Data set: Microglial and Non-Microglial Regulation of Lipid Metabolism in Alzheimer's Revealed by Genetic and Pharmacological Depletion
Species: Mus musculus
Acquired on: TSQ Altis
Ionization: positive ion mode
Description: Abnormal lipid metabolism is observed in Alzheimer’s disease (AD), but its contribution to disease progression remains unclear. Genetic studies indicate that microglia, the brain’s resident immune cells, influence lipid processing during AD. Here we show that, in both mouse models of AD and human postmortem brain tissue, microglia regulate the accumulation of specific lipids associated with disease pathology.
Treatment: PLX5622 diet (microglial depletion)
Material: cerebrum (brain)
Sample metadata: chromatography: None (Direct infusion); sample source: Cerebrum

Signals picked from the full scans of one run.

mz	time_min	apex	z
213.1	0.04	1.5e6	-
220.1	0.04	1.1e6	-
212.1	0.04	3.7e5	-
216.1	0.04	3.5e5	-
289.1	0.05	2.3e6	-
293.1	0.05	7.4e5	-
266.1	0.05	5.2e5	-
238.1	0.05	1.6e5	-
386.2	0.07	7.3e5	-
395.2	0.07	6.8e5	-
394.3	0.07	5.7e5	-
597.4	0.07	3.7e5	-
366.1	0.08	1.8e6	-
364.3	0.08	5.2e5	-
483.3	0.08	3.4e5	1
558.3	0.08	2.7e5	-
440.3	0.08	2.2e5	-
579.8	0.08	4.3e4	-
508.3	0.09	6.7e5	1
519.2	0.09	4.4e5	-
467.2	0.09	3.5e5	-
586.3	0.09	2.4e5	-
346.2	0.11	2.5e5	-
220.1	0.12	7.6e5	-
528.3	0.12	2.7e5	-
527.3	0.12	2.2e5	-
293.1	0.13	1.4e6	-
292.1	0.13	6.8e5	-
504.3	0.13	5.5e5	-
294.2	0.13	5.0e5	-
505.3	0.13	4.5e5	-
545.4	0.13	3.5e5	-
589.4	0.13	3.0e5	-
536.6	0.13	4.8e4	-
501.3	0.15	7.2e5	-
500.3	0.15	5.7e5	-
250.1	0.15	4.6e5	-
452.3	0.15	4.1e5	-
502.3	0.15	3.9e5	-
532.3	0.15	1.5e5	-
